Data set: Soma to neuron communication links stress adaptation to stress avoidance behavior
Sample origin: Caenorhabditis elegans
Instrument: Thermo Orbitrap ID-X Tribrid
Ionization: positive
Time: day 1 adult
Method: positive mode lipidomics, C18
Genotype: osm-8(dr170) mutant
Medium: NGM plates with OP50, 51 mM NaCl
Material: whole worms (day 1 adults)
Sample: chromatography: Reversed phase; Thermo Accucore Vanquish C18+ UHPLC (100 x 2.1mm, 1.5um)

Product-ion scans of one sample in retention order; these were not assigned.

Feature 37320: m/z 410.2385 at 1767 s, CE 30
[55.0244]=100
[149.1308]=83
[233.2104]=83
[354.2394]=84

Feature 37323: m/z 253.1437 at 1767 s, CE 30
[52.0530]=65
[68.4210]=55
[74.1221]=59
[81.0058]=53
[82.7958]=55
[225.3514]=60
[253.1407]=100

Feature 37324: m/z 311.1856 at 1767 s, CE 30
[117.0768]=57
[141.0916]=50
[145.0802]=70
[238.0134]=66
[311.1830]=100

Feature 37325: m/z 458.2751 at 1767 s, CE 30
[50.8722]=59
[75.8865]=50
[88.1119]=100
[114.7588]=57
[189.0236]=56

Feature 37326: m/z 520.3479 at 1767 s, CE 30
[59.0602]=76
[74.9790]=50
[87.8875]=51
[88.1118]=79
[97.0649]=77
[99.0437]=100
[115.0747]=57

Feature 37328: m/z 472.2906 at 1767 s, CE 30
[78.0016]=28
[88.1120]=100
[96.9249]=35
[108.9257]=36
[398.1298]=33

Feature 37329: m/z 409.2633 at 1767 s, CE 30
[55.9749]=91
[57.7205]=92
[61.5775]=93
[64.6137]=100
[116.4425]=96

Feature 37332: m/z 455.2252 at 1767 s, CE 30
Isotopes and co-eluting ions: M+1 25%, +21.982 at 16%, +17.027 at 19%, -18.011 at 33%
[165.0086]=93
[197.1001]=95
[330.1035]=91
[379.7060]=100
[428.9411]=99

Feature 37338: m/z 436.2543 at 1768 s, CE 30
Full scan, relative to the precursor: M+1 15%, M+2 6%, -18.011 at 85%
[59.0607]=70
[59.0794]=63
[60.9632]=65
[74.0967]=100
[93.9885]=64
[99.0441]=88
[346.9895]=64

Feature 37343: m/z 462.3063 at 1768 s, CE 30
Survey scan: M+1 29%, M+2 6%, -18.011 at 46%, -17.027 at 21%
[88.1121]=100
[97.0644]=59
[102.1279]=52
[134.5264]=56
[146.7572]=45

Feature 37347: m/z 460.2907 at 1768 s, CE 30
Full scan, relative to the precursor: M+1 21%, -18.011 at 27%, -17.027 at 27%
[74.0962]=59
[88.1121]=100
[102.1279]=73
[119.0853]=80

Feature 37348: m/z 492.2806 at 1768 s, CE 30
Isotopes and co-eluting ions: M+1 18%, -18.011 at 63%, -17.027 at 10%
[60.4718]=77
[61.2210]=69
[72.0469]=84
[88.1120]=100
[90.6636]=76
[101.5930]=76
[105.6845]=78
[181.0401]=77
[202.4654]=77
[269.6242]=73

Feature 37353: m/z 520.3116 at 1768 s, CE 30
[88.1120]=100
[169.8738]=57
[502.4544]=61
[514.1224]=60

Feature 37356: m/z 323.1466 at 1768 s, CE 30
[58.9223]=45
[202.2128]=49
[323.1437]=100

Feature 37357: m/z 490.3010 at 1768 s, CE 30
[59.0605]=35
[60.4221]=29
[73.2393]=33
[85.4634]=40
[88.1121]=100
[98.8282]=28
[102.1275]=34
[152.7138]=29
[154.2355]=28
[166.6051]=27
[168.3273]=28

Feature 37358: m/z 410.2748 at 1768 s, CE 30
[68.9759]=94
[165.7870]=81
[301.5269]=86
[306.5477]=86
[312.2566]=100

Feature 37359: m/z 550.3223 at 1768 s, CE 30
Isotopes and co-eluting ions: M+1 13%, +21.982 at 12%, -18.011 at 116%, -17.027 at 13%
[81.0787]=90
[217.1515]=89
[252.9197]=100
[278.7271]=90

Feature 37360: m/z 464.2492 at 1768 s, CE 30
[51.4980]=56
[55.3204]=73
[88.1119]=100
[105.1827]=56

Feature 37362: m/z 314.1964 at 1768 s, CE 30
[59.9257]=78
[61.0940]=95
[65.5032]=100
[232.3491]=96
[275.0471]=99

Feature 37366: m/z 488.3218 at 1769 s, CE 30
[70.0412]=57
[72.0719]=49
[74.0965]=59
[88.1119]=100
[95.0855]=52
[105.9805]=52
[235.2296]=49

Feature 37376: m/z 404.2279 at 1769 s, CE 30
[88.1120]=100
[113.0589]=36
[115.0757]=47
[180.9261]=35

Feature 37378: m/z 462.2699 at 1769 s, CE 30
[88.1120]=100
[97.8776]=46
[102.0061]=46
[102.1277]=90
[123.0805]=65
[129.8547]=48
[238.9934]=52
[372.9927]=48

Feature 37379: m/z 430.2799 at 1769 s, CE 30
[50.2802]=32
[69.5058]=33
[88.1120]=100
[164.6778]=40
[198.4597]=30

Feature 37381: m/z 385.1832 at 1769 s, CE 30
[67.9782]=53
[97.0647]=100
[109.0652]=86
[123.0420]=63
[127.1324]=56
[132.9401]=65
[360.1933]=62

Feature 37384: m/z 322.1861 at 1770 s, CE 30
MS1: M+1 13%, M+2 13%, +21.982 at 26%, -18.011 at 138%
[56.5853]=85
[57.0335]=91
[69.3232]=98
[89.8739]=100

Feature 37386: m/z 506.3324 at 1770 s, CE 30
[88.1121]=100
[95.8824]=42
[97.0643]=60
[99.0438]=57
[103.0397]=44
[109.0652]=44
[320.1841]=42

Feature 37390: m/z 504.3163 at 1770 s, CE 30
[56.0261]=41
[59.0604]=75
[88.1121]=100
[97.0649]=47
[99.0441]=65

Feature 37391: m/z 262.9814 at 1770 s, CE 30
[50.0575]=17
[99.0799]=18
[104.9921]=100
[132.1385]=25

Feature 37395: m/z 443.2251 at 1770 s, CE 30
[52.6656]=98
[58.2682]=94
[67.6940]=97
[90.9677]=98
[166.3938]=99
[239.4117]=95
[262.6097]=100

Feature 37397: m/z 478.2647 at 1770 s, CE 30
[54.4213]=89
[99.0437]=100
[121.4647]=93
[361.2014]=94

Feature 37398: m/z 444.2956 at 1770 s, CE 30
[88.1120]=100
[102.9287]=37
[149.9001]=45
[284.7343]=44
[305.8880]=46

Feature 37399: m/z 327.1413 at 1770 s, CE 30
[89.9269]=88
[123.0798]=100
[137.1387]=82
[183.8839]=85
[197.1346]=88
[303.2502]=91

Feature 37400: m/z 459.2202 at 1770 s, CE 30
[59.0602]=89
[123.0412]=100
[178.9359]=96
[275.7378]=86

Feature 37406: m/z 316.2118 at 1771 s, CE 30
[71.1621]=65
[88.1122]=83
[111.0446]=84
[201.5999]=60
[218.7345]=68
[316.2093]=100

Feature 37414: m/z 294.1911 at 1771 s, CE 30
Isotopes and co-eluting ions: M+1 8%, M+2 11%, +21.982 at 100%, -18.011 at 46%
[50.7722]=83
[95.5323]=72
[171.3504]=84
[216.2900]=100
[248.3660]=78

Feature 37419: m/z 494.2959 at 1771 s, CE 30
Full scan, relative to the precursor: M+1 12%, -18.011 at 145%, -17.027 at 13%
[97.0641]=100
[141.4303]=81
[173.5638]=88
[185.2857]=90
[196.3346]=86
[212.9056]=99
[338.7903]=90

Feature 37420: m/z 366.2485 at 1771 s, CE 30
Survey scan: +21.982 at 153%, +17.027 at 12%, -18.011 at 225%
[78.4451]=89
[81.6779]=94
[90.7972]=89
[111.5596]=99
[114.4974]=90
[151.4326]=98
[160.3296]=92
[317.9839]=100

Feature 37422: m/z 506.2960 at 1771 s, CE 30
[88.1120]=100
[97.0645]=85
[101.0596]=60
[273.0193]=40

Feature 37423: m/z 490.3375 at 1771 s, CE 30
[88.1119]=100
[97.0648]=72
[109.1011]=51
[123.0803]=55
[164.8555]=43

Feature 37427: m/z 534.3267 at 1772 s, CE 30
[88.1119]=100
[90.9614]=69
[177.7987]=83
[282.8132]=82
[379.2978]=67
[421.3587]=73
